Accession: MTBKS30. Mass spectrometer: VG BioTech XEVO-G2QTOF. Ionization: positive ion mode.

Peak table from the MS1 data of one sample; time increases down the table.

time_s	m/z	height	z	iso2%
719	200.163	2.3e2	-	-
719	171.153	2.1e2	-	-
719	122.924	1.7e2	-	-
719	904.693	1.7e2	-	-
719	570.354	1.6e2	-	-
719	765.508	1.3e2	-	-
719	526.321	5.6e2	1	-
719	354.409	4.8e2	-	-
719	1014.679	2.0e2	-	-
719	548.319	2.0e2	-	-
719	640.546	2.0e2	-	-
719	142.097	1.5e2	-	-
719	391.287	1.4e2	-	-
719	516.349	1.3e2	-	-
720	706.484	3.9e2	-	-
720	684.563	3.0e2	-	-
720	728.592	2.1e2	-	-
721	504.308	5.3e2	-	-
721	526.815	3.0e2	-	-
721	198.147	2.8e2	-	-
721	236.141	2.0e2	-	-
721	728.581	1.8e2	-	-
721	252.217	1.4e2	-	-
721	971.660	1.4e2	-	-
721	159.120	1.4e2	-	-
721	817.642	1.4e2	-	-
721	685.576	1.1e2	-	-
721	926.635	3.4e2	-	-
721	275.126	1.9e2	-	-
721	607.286	1.2e2	-	-
722	552.484	3.3e2	-	-
722	153.135	3.2e2	-	-
722	529.382	2.9e2	1	-
722	574.416	2.1e2	-	-
722	365.162	2.1e2	-	-
722	641.540	1.9e2	-	-
722	189.960	1.9e2	-	-
722	182.190	1.8e2	-	-
722	795.535	1.7e2	-	-
722	617.452	4.2e2	-	-
722	618.444	3.4e2	-	-
722	838.588	2.6e2	-	-
722	254.155	2.4e2	-	-
722	508.461	2.0e2	-	-
722	112.018	1.9e2	-	-
722	918.708	1.8e2	-	-
722	849.588	1.6e2	-	-
722	751.525	1.5e2	-	-
722	597.518	1.5e2	-	-
722	187.128	1.3e2	-	-
722	70.064	1.2e2	-	-
723	335.196	3.9e2	-	-
723	242.286	2.6e2	-	-
723	529.397	2.6e2	-	-
723	707.486	2.4e2	-	-
723	425.160	2.1e2	-	-
723	409.161	2.0e2	-	-
723	187.124	1.8e2	-	-
723	110.522	1.7e2	-	-
723	132.136	1.6e2	-	-
724	529.374	4.8e2	1	-
724	485.361	3.1e2	1	-
724	369.198	2.6e2	-	-
725	153.140	5.4e2	-	-
725	573.407	4.2e2	-	-
725	130.156	3.7e2	-	-
725	171.147	3.4e2	-	-
725	838.558	1.8e2	-	-
725	227.181	1.5e2	-	-
725	429.227	1.4e2	-	-
725	247.112	1.4e2	-	-
726	140.106	2.0e2	-	-
727	234.959	3.2e2	-	-
727	184.985	2.5e2	-	-
727	349.182	2.4e2	-	-
727	363.146	2.3e2	-	-
727	353.211	1.7e2	-	-
727	321.125	1.7e2	-	-
728	231.100	2.6e2	-	-
728	337.211	2.3e2	-	-
728	363.158	2.1e2	-	-
728	347.178	1.7e2	-	-
728	810.566	1.4e2	-	-
728	183.983	1.2e2	-	-
728	385.200	1.6e2	-	-
729	236.960	2.9e2	-	-
729	749.507	1.8e2	-	-
729	381.164	1.6e2	-	-
729	129.108	1.4e2	-	-
729	925.608	1.2e2	-	-
729	633.439	1.1e2	-	-
729	661.461	2.1e2	-	-
729	335.207	2.0e2	-	-
729	331.151	1.7e2	-	-
729	279.093	1.2e2	-	-
730	242.282	2.6e2	-	-
730	202.176	2.2e2	-	-
730	236.145	2.2e2	-	-
730	251.182	2.0e2	-	-
730	124.089	1.9e2	-	-
730	428.997	1.9e2	-	-
730	89.506	1.8e2	-	-
730	170.096	1.8e2	-	-
730	765.517	1.5e2	-	-
730	284.328	1.3e2	-	-
730	849.611	1.3e2	-	-
730	431.017	1.2e2	-	-
731	240.159	5.6e2	-	-
731	130.161	3.3e2	-	-
731	236.139	2.6e2	-	-
731	425.150	1.4e2	-	-
732	198.154	1.9e2	-	-
732	427.153	1.8e2	-	-
734	164.934	1.4e2	-	-
734	111.091	1.2e2	-	-
734	132.139	1.2e2	-	-
734	110.519	1.1e2	-	-
734	111.020	3.8e2	-	-
734	349.175	3.4e2	-	-
734	146.986	1.5e2	-	-
735	351.194	3.6e2	-	-
735	279.087	1.2e2	-	-
736	184.130	3.9e2	-	-
736	233.081	2.7e2	-	-
736	189.961	2.0e2	-	-
736	198.144	1.8e2	-	-
736	124.087	3.5e2	-	-
736	809.560	1.6e2	-	-
737	917.682	1.3e2	-	-
738	918.705	1.5e2	-	-
738	200.121	1.3e2	-	-
738	121.062	1.4e2	-	-
739	182.193	1.7e2	-	-
740	335.198	4.7e2	-	-
740	284.334	1.9e2	-	-
740	242.281	1.6e2	-	-
742	240.162	5.4e2	-	-
742	234.970	3.0e2	-	-
742	365.174	2.4e2	-	-
742	187.127	1.7e2	-	-
742	212.164	1.2e2	-	-
742	353.208	2.4e2	-	-
742	381.168	1.9e2	-	-
743	349.180	3.6e2	-	-
743	207.156	3.6e2	-	-
743	86.079	1.9e2	-	-
744	200.128	3.1e2	-	-
744	233.077	2.3e2	-	-
744	367.181	1.8e2	-	-
744	111.090	1.8e2	-	-
744	254.155	3.5e2	-	-
744	284.327	1.6e2	-	-
744	347.188	1.4e2	-	-
744	138.994	1.3e2	-	-
744	236.134	1.1e2	-	-
745	102.074	1.8e2	-	-
745	363.156	1.7e2	-	-
745	186.983	1.4e2	-	-
746	141.956	4.8e2	-	-
746	143.126	3.7e2	-	-
746	428.995	2.5e2	-	-
746	242.285	1.8e2	-	-
746	189.963	1.7e2	-	-
746	399.196	1.5e2	-	-
746	366.373	3.4e2	-	-
747	365.166	3.4e2	-	-
747	525.224	1.8e2	-	-
747	347.183	1.6e2	-	-
747	200.158	1.4e2	-	-
747	98.512	1.2e2	-	-
747	183.982	1.2e2	-	-
748	569.358	2.5e2	-	-
748	129.068	1.6e2	-	-
748	191.961	1.2e2	-	-
750	110.519	1.8e2	-	-
750	705.138	1.8e2	-	-
750	536.171	3.6e2	-	-
750	849.599	1.8e2	-	-
750	917.720	1.4e2	-	-
750	539.171	1.2e2	-	-
750	212.160	1.2e2	-	-
751	349.186	2.6e2	-	-
751	537.171	2.3e2	-	-
751	425.157	1.6e2	-	-
751	275.092	1.2e2	-	-
751	89.502	1.2e2	-	-
751	234.964	4.6e2	-	-
751	431.004	1.4e2	-	-
752	202.182	3.1e2	-	-
752	200.130	2.0e2	-	-
752	409.159	1.7e2	-	-
752	284.326	1.2e2	-	-
753	367.184	3.3e2	-	-
753	242.286	1.8e2	-	-
753	349.175	3.8e2	-	-
754	289.135	3.4e2	-	-
754	235.178	2.8e2	-	-
754	231.100	2.5e2	-	-
754	191.956	2.3e2	-	-
754	363.155	1.8e2	-	-
